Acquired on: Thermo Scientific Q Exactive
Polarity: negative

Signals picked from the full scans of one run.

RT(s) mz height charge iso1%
246 332.479 7.4e4 - -
246 411.984 7.3e4 - -
246 185.118 7.2e4 - -
246 199.134 7.1e4 - -
246 110.917 6.6e4 - -
246 149.024 6.5e4 - -
246 517.990 6.0e4 - -
246 176.953 5.9e4 - -
246 178.950 5.7e4 - -
246 264.088 5.3e4 - -
246 285.207 5.3e4 - -
246 313.239 4.9e4 - -
246 227.129 4.7e4 - -
246 513.996 4.6e4 - -
246 125.036 4.4e4 - -
246 187.134 4.4e4 - -
246 203.046 4.3e4 - -
247 165.078 2.3e5 - -
247 738.509 2.3e5 1 45
247 71.014 2.0e5 - -
247 247.120 1.8e5 - -
247 460.993 1.7e5 1 41
247 263.115 1.3e5 - -
247 183.041 1.1e5 - -
247 305.977 1.1e5 - -
247 137.083 1.1e5 - -
247 299.092 1.0e5 - -
247 127.943 9.9e4 - -
247 324.136 8.6e4 - -
247 466.983 7.9e4 - -
247 407.990 7.2e4 - -
247 184.052 6.9e4 - -
247 764.526 6.4e4 - -
247 714.508 6.0e4 - -
247 742.540 5.9e4 - -
247 277.156 5.6e4 - -
247 458.996 5.2e4 - -
248 844.564 2.8e5 1 44
248 816.532 2.7e5 1 46
248 840.533 1.4e5 1 53
248 868.564 6.6e4 - -
250 219.176 3.6e5 1 17
250 840.576 1.8e5 1 53
250 868.607 1.8e5 1 57
250 342.080 1.0e5 - -
250 864.576 8.4e4 - -
250 344.077 4.0e4 - -
251 792.532 1.7e5 1 50
251 135.895 1.6e5 - -
251 816.576 1.2e5 1 53
251 820.563 9.9e4 1 48
251 844.607 7.7e4 1 55
251 193.108 6.8e4 - -
251 156.001 5.9e4 - -
251 250.982 4.8e4 - -
251 194.906 4.7e4 - -
251 137.892 4.5e4 - -
251 156.999 4.2e4 - -
253 106.041 4.1e5 - -
253 136.892 3.8e5 - -
253 76.970 1.9e5 - -
253 187.051 1.8e5 - -
253 210.932 1.1e5 - -
253 95.980 9.0e4 - -
253 96.977 6.4e4 - -
253 154.947 4.1e4 - -
254 172.958 4.8e4 - -
254 74.962 4.1e4 - -
254 166.984 3.9e4 - -
254 99.009 3.9e4 - -
254 168.057 3.8e4 - -
256 330.919 3.7e5 1 25
256 208.935 2.8e5 - -
256 258.921 2.4e5 - -
256 179.038 2.1e5 - -
256 116.004 1.8e5 - -
256 276.932 1.2e5 - -
256 312.909 1.1e5 1 20
256 169.007 1.0e5 - -
256 276.978 9.4e4 - -
256 110.899 9.1e4 - -
256 119.947 8.4e4 - -
256 329.923 8.2e4 - -
256 226.005 6.8e4 - -
256 150.887 6.8e4 - -
256 174.964 6.2e4 - -
256 257.925 5.4e4 - -
256 254.939 4.8e4 - -
256 236.033 4.8e4 - -
256 794.549 4.1e4 - -
256 165.041 4.0e4 - -
256 278.975 3.8e4 - -
257 181.062 2.7e5 - -
257 173.004 1.7e5 - -
257 128.999 1.5e5 - -
257 224.008 1.4e5 - -
257 252.942 9.6e4 - -
257 152.884 6.9e4 - -
257 92.899 4.4e4 - -
257 220.971 4.0e4 - -
259 98.967 2.4e5 - -
259 108.902 1.3e5 - -
259 222.010 1.1e5 - -
259 252.055 9.4e4 - -
259 96.009 5.8e4 - -
259 132.954 5.1e4 - -
259 78.986 5.0e4 - -
259 237.003 4.4e4 - -
260 118.001 1.2e5 - -
260 171.004 1.1e5 - -
260 130.996 1.1e5 - -
260 198.935 8.7e4 - -
260 202.929 5.4e4 - -
260 183.999 5.2e4 - -
262 182.003 4.6e4 - -
263 131.091 4.0e4 - -
263 92.957 3.9e4 - -
266 216.078 1.3e5 - -
268 172.088 1.8e5 1 10
272 124.052 2.4e5 - -
276 187.051 1.3e5 - -
276 241.039 7.4e4 - -
278 148.040 3.7e5 - -
279 96.960 6.9e4 - -
281 109.041 1.8e5 - -
290 80.965 6.6e4 - -
291 158.046 2.4e5 - -
297 184.062 9.9e4 - -
297 371.102 9.0e4 - -
297 305.115 5.3e4 - -
299 335.125 1.8e5 1 20
299 283.084 4.4e4 - -
299 514.284 4.1e4 - -
300 195.889 3.9e4 - -
316 173.004 1.2e5 - -
316 70.927 4.3e4 - -
329 733.000 3.8e4 - -
334 885.550 1.2e5 1 50
334 140.923 4.5e4 - -
335 301.108 8.3e4 - -
335 768.002 4.4e4 - -
337 838.340 5.4e4 - -
337 918.509 5.4e4 - -
337 764.007 4.4e4 - -
338 534.991 4.3e4 - -
340 758.502 4.7e4 - -
341 871.345 5.5e4 - -
341 657.335 4.3e4 - -
342 335.125 1.9e5 1 16
342 371.102 8.7e4 - -
342 870.680 4.2e4 - -
342 876.005 4.0e4 - -
344 676.334 7.0e4 - -
344 841.336 5.9e4 - -
344 355.485 4.3e4 - -
351 677.998 4.7e4 - -
353 755.506 5.5e4 - -
354 948.006 5.8e4 - -
354 945.511 4.4e4 - -
356 180.947 4.3e4 - -
360 836.341 6.0e4 - -
360 768.667 5.7e4 - -
361 942.680 4.2e4 - -
361 478.661 3.9e4 - -
363 331.979 4.4e4 - -
363 819.673 4.3e4 - -
364 593.501 5.6e4 - -
364 494.484 4.2e4 - -
364 759.501 3.8e4 - -
366 749.003 5.3e4 - -
366 890.510 4.8e4 - -
366 704.500 4.8e4 - -
366 355.485 4.4e4 - -
366 463.488 4.4e4 - -
367 979.347 6.4e4 - -
367 356.483 5.3e4 - -
367 676.001 3.8e4 - -
368 495.662 4.1e4 - -
370 918.010 4.4e4 - -
373 980.679 6.2e4 - -
374 981.344 6.9e4 - -
374 207.044 5.5e4 - -
376 167.997 9.1e4 - -
376 167.054 6.3e4 - -
376 916.511 5.7e4 - -
377 768.667 6.0e4 - -
377 227.087 5.8e4 - -
377 703.502 5.8e4 - -
377 589.992 4.5e4 - -
377 149.997 3.8e4 - -
379 757.504 6.5e4 - -
379 205.039 5.6e4 - -
379 769.333 5.2e4 - -
379 728.005 5.2e4 - -
379 111.020 4.8e4 - -
379 254.971 4.7e4 - -
380 161.047 7.5e4 - -
380 944.511 6.0e4 - -
380 978.016 4.0e4 - -
381 728.671 5.6e4 - -
383 118.041 3.2e5 - -
383 108.046 1.4e5 - -
383 243.082 1.4e5 - -
383 393.278 1.2e5 - -
383 839.505 8.5e4 - -
383 675.669 8.2e4 - -
383 925.012 7.2e4 - -
383 483.320 6.5e4 - -
383 424.991 6.0e4 - -
383 819.008 4.8e4 - -
383 467.982 4.1e4 - -
383 136.040 4.0e4 - -
383 395.275 3.8e4 - -
384 183.061 2.6e5 - -
384 499.323 7.0e4 - -
384 121.053 6.1e4 - -
384 323.011 5.8e4 - -
384 624.662 5.0e4 - -
386 140.923 7.4e4 - -
386 70.927 7.1e4 - -
386 729.005 6.9e4 - -
386 392.319 6.4e4 - -
386 891.508 5.7e4 2 87
386 732.665 5.1e4 - -
386 821.005 4.9e4 - -
386 755.506 3.9e4 - -
387 89.043 5.2e4 - -
387 918.008 4.6e4 - -
387 269.212 4.5e4 - -
389 694.335 7.3e4 - -
389 756.504 7.2e4 - -
389 499.989 5.4e4 - -
389 982.010 5.1e4 - -
389 644.327 4.7e4 - -
390 179.094 6.7e4 - -
390 943.346 5.5e4 - -
390 86.000 4.3e4 - -
391 555.322 6.9e4 - -
391 218.934 5.5e4 - -
391 929.672 4.8e4 - -
393 215.071 1.1e5 - -
393 464.321 9.8e4 - -
393 927.675 9.1e4 - -
393 365.247 8.6e4 - -
393 924.346 6.5e4 - -
393 494.484 4.3e4 - -
393 916.511 4.2e4 - -
394 293.176 1.4e5 - -
394 248.080 5.5e4 - -
394 254.971 5.0e4 - -
394 162.020 4.2e4 - -
396 137.083 1.3e5 - -
396 732.665 5.5e4 - -
396 448.650 4.1e4 - -
399 165.078 3.4e5 - -
399 372.304 7.1e4 - -
399 187.039 5.1e4 - -
400 691.340 7.5e4 - -
400 948.006 5.7e4 - -
400 355.485 5.0e4 - -
400 89.942 4.3e4 - -
401 198.970 3.9e4 - -
403 801.340 1.6e5 - -
403 497.992 7.0e4 - -
403 942.682 6.1e4 3 173
403 392.984 5.2e4 - -
403 367.244 4.5e4 - -
404 479.326 1.3e5 - -
404 251.115 7.2e4 - -
404 624.662 6.6e4 - -
404 330.477 5.2e4 - -
404 696.998 4.9e4 - -
404 193.893 4.7e4 - -
404 221.053 4.7e4 - -
406 639.668 1.0e5 - -
406 926.344 9.8e4 - -
406 799.342 8.4e4 - -
406 221.041 7.6e4 - -
406 600.490 6.4e4 - -
406 566.999 5.6e4 - -
406 603.666 4.9e4 - -
406 129.050 4.0e4 - -
407 657.335 1.0e5 - -
407 534.991 8.4e4 - -
407 498.658 8.2e4 - -
407 928.341 6.2e4 - -
407 103.040 4.9e4 - -
409 876.004 7.5e4 - -
409 839.504 7.1e4 - -
409 219.141 5.6e4 - -
409 876.668 4.5e4 - -
409 839.671 4.1e4 - -
410 106.041 2.3e5 - -
410 765.339 1.7e5 - -
410 944.677 1.0e5 - -
410 149.024 9.0e4 - -
410 980.679 7.8e4 - -
410 918.508 7.7e4 - -
410 979.347 7.4e4 - -
410 821.004 7.0e4 - -
410 500.655 4.7e4 - -
411 443.325 1.5e5 - -
411 296.617 1.4e5 - -
411 179.035 5.1e4 - -
413 874.007 1.5e5 - -
413 482.655 1.4e5 - -
413 533.659 6.7e4 - -
413 763.342 5.5e4 - -
413 150.002 5.3e4 - -
413 236.045 4.8e4 - -
414 732.001 1.3e5 - -
414 978.016 7.3e4 - -
414 733.997 6.4e4 - -
416 517.324 2.8e5 - -
416 783.672 2.0e5 - -
416 241.031 1.6e5 - -
416 496.328 1.5e5 - -
416 410.652 1.2e5 - -
416 804.668 7.4e4 - -
416 171.056 6.8e4 - -
416 243.028 5.8e4 - -
417 326.488 1.9e5 - -
417 425.657 1.4e5 - -
417 70.965 1.1e5 - -
417 176.953 9.3e4 - -
417 411.318 9.1e4 - -
417 943.346 8.9e4 - -
417 196.064 7.9e4 - -
417 495.662 7.1e4 - -
417 89.997 5.7e4 - -
419 276.480 3.7e5 - -
419 438.485 3.6e5 1 45
419 385.482 3.2e5 - -
419 426.988 3.0e5 - -
419 783.006 2.9e5 1 61
419 380.489 2.7e5 - -
419 480.657 2.7e5 - -
419 426.323 2.5e5 - -
419 622.998 2.4e5 - -
419 542.494 2.3e5 - -
419 622.000 2.1e5 - -
419 677.000 2.1e5 - -
419 501.654 1.9e5 - -
419 677.665 1.7e5 - -
419 659.998 1.7e5 - -
419 545.490 1.6e5 1 55
419 642.330 1.5e5 - -
419 837.507 1.5e5 1 64
419 461.658 1.4e5 - -
419 587.995 1.4e5 - -
419 873.342 1.4e5 - -
419 871.345 1.4e5 - -
419 834.012 1.4e5 - -
419 692.005 1.3e5 - -
419 925.013 1.3e5 - -
419 661.329 1.3e5 - -
419 927.676 1.2e5 - -
419 594.499 1.2e5 - -
419 605.663 1.2e5 - -
419 194.976 9.7e4 - -
419 819.673 8.3e4 - -
419 231.953 6.9e4 - -
419 656.669 6.6e4 - -
419 249.978 6.6e4 - -
419 932.258 5.7e4 - -
420 696.665 4.0e5 - -
420 836.010 4.0e5 1 68
420 146.967 3.8e5 - -
420 352.989 3.8e5 - -
420 445.322 3.7e5 - -
420 445.988 3.7e5 - -
420 693.337 3.3e5 - -
420 623.997 3.1e5 1 56
420 172.098 3.1e5 - -
420 551.328 3.0e5 - -
420 596.496 3.0e5 - -
420 838.672 2.9e5 3 99
420 551.994 2.9e5 - -
420 500.988 2.9e5 - -
420 487.494 2.7e5 - -
420 692.671 2.7e5 - -
420 597.495 2.7e5 - -
420 444.656 2.6e5 - -
420 697.331 2.6e5 - -
420 274.483 2.6e5 - -
420 784.337 2.5e5 - -
420 553.325 2.4e5 - -
420 277.478 2.3e5 - -
420 766.004 2.2e5 - -
420 463.655 2.2e5 - -
420 428.985 2.2e5 - -
420 595.498 2.2e5 - -
420 300.984 2.2e5 - -
420 458.996 2.1e5 - -
420 443.991 2.1e5 - -
420 570.993 2.1e5 - -
420 413.981 2.1e5 - -
420 481.323 2.0e5 - -
420 304.978 2.0e5 - -
420 730.003 1.9e5 1 49
